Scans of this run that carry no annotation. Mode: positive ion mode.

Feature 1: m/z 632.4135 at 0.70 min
strong (>30%): 398.2409
medium (5-30%): 632.4155

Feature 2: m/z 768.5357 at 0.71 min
strong (>30%): 376.2596 393.2856
medium (5-30%): 751.5063 768.5457

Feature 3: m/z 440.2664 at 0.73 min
strong (>30%): 180.9790 311.1137 423.2357 440.2641
medium (5-30%): 57.0722 113.1332 198.9888 311.0913 361.1479

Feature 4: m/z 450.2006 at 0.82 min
strong (>30%): 432.8858 433.1747
medium (5-30%): 98.9848 119.0848 208.9549 210.9463 269.8606 320.9226 322.9418 432.9152 450.1977
weak (<5%): 421.2641

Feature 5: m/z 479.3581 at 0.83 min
strong (>30%): 479.3597
medium (5-30%): 88.1134
weak (<5%): 308.1886 358.9568 374.2466 392.2538 399.3011 419.2049 434.1750 462.3324 477.8578

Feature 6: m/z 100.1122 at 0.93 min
strong (>30%): 55.0572 83.0870 100.1142
medium (5-30%): 53.0427

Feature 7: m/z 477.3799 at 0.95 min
strong (>30%): 477.3762
medium (5-30%): 102.1290

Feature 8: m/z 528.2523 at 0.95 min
strong (>30%): 511.2226
medium (5-30%): 393.1403 528.2498

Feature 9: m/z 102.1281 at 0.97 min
strong (>30%): 102.1303
medium (5-30%): 60.0473 60.0837
weak (<5%): 58.0725 74.0990

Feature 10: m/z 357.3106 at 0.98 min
strong (>30%): 59.0693 357.3057
medium (5-30%): 59.0595 190.9455 228.1361

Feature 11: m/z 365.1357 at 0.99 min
strong (>30%): 291.2162

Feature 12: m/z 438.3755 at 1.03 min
strong (>30%): 378.1246
medium (5-30%): 88.1148 256.9655

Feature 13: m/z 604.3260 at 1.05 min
strong (>30%): 587.2039 604.3301
medium (5-30%): 100.1134 469.1118

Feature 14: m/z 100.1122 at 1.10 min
strong (>30%): 55.0570 83.0885 100.1138
weak (<5%): 58.0669

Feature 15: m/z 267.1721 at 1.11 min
strong (>30%): 98.9860 211.1049 267.1713
medium (5-30%): 80.9720 146.9263 155.0447

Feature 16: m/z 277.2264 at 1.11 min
strong (>30%): 277.2267
medium (5-30%): 86.0977 98.9769 157.0176 217.0459 217.0733
weak (<5%): 114.9189 217.0345

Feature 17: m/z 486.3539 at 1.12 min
strong (>30%): 88.1138 486.3573
medium (5-30%): 100.1131 326.9085 383.1124 387.1799 399.2537 469.1917
weak (<5%): 469.1620

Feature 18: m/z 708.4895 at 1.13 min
strong (>30%): 708.4885
medium (5-30%): 277.2177 691.4790

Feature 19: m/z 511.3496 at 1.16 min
strong (>30%): 478.3497 494.2151
medium (5-30%): 88.1127 120.0870 375.1397 376.1425 390.2226 390.2402 393.1472 477.3409 478.3694 511.3524

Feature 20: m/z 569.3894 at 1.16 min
strong (>30%): 478.3357 478.3588
medium (5-30%): 88.1130

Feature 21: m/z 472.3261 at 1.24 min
strong (>30%): 315.1852 472.3227
medium (5-30%): 427.3130
weak (<5%): 89.0578

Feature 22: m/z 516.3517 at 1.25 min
strong (>30%): 516.3533
medium (5-30%): 88.1113 233.1852 359.1990 471.3411 499.2801

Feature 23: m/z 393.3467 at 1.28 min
strong (>30%): 376.2615
medium (5-30%): 275.1850 393.3482
weak (<5%): 302.1816 320.2614

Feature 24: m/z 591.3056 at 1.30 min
strong (>30%): 573.4125
medium (5-30%): 59.0637 133.0842 574.4022

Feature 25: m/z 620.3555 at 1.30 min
strong (>30%): 620.3580
medium (5-30%): 88.1126 540.4418
weak (<5%): 540.4620

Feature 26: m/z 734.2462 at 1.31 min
strong (>30%): 616.1710 638.1559
medium (5-30%): 557.1521 614.2270 616.1428 674.2164 674.2426

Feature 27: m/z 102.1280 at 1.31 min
strong (>30%): 60.0467 102.1297
medium (5-30%): 60.0841

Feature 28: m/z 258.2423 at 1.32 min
strong (>30%): 230.2457 240.2303 258.2404
medium (5-30%): 99.9850
weak (<5%): 98.9736

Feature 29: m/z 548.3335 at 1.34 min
strong (>30%): 184.0738 531.1907 548.3275
medium (5-30%): 413.1199 531.3748
weak (<5%): 59.0602 119.0875 488.0961 530.4009

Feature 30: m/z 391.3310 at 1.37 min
strong (>30%): 149.0241 391.3304
medium (5-30%): 113.1330 167.0366 279.1672 318.2397
weak (<5%): 71.0859 318.2798

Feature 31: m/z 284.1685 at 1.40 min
strong (>30%): 239.1557 267.1386
medium (5-30%): 73.0266 89.0612 133.0850 177.1227 284.1719
weak (<5%): 195.1283

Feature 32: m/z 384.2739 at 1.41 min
strong (>30%): 384.2738
medium (5-30%): 157.9138 217.9666 227.1276 255.1181
weak (<5%): 73.0297 165.0917

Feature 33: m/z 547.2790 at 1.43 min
strong (>30%): 59.0624 383.1273 529.3658 530.3651 530.3851 545.6608
medium (5-30%): 184.0693 315.1848 404.2411

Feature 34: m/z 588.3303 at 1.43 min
strong (>30%): 588.3234
medium (5-30%): 100.1159 249.1130 489.2265 528.1029
weak (<5%): 83.0929

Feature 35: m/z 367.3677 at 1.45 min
strong (>30%): 280.0938 367.3641
medium (5-30%): 58.0728 88.1100 89.1184 153.0694 221.1279 263.0164 279.0853 279.0987 349.2153

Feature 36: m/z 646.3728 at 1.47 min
strong (>30%): 646.3721
medium (5-30%): 100.1124 547.2783 573.1816
weak (<5%): 413.1919 455.1017 573.1635 615.1369 629.2455

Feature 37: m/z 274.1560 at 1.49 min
strong (>30%): 182.0967 274.1565
medium (5-30%): 173.1250 180.0821 182.1025
weak (<5%): 165.0680

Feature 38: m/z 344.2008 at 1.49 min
strong (>30%): 98.9841 327.0066 327.0764 344.2032
medium (5-30%): 119.0884 152.0661 174.9910 215.0220 226.1185 233.0322 251.0003 327.2034

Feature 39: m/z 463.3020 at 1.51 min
strong (>30%): 463.2994
medium (5-30%): 88.1126 345.1249 377.1904

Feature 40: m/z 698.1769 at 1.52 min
strong (>30%): 638.1581 698.1784
medium (5-30%): 521.1485 594.1626 636.1143

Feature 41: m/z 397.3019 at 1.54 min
strong (>30%): 59.0652 216.9519 256.9659 292.9521 397.3074
medium (5-30%): 98.9807 214.9304 276.9384 337.0160

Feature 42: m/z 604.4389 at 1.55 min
strong (>30%): 587.4135 604.4379
medium (5-30%): 102.1301 305.2491 505.2420 587.1652
weak (<5%): 101.1110 177.1126 209.1195 447.2557 460.2610 587.3593

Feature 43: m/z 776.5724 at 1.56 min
strong (>30%): 617.1766 776.5710
medium (5-30%): 616.1813 716.2812
weak (<5%): 133.0821 257.2466 265.1638 591.3611 716.4637 759.5242 759.5429

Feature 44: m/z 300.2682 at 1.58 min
strong (>30%): 283.1729
medium (5-30%): 89.0592 283.1896

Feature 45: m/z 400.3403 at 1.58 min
strong (>30%): 88.1124 271.1533 383.2769 400.3390
medium (5-30%): 85.0271 121.0669 133.0872 327.2110 338.9653 339.9742 340.0581
weak (<5%): 57.0704 93.0740 327.1999

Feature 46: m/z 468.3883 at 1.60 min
strong (>30%): 468.3856
medium (5-30%): 283.1730 451.3462
weak (<5%): 88.1140

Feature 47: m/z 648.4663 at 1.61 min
strong (>30%): 648.4669
medium (5-30%): 618.2079 631.4330
weak (<5%): 86.0986 133.0956 147.0855 273.0284 305.2513

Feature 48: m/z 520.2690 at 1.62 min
strong (>30%): 503.2237 503.2390 520.2722
medium (5-30%): 105.0703 119.0830 119.0916 249.1090 397.1657

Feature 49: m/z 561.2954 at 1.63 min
strong (>30%): 561.2977
medium (5-30%): 59.0638 501.1074
weak (<5%): 380.8949

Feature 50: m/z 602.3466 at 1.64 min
strong (>30%): 602.3472
medium (5-30%): 100.1130 503.2460
weak (<5%): 89.0651 105.0788 119.0846 249.1132 263.1266 397.1488 539.9024 542.0641 542.1233

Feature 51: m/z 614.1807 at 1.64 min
strong (>30%): 614.1834
medium (5-30%): 555.1632 597.4579
weak (<5%): 555.2018

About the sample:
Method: QTOF positive mode
Run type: pooled QC
Dataset: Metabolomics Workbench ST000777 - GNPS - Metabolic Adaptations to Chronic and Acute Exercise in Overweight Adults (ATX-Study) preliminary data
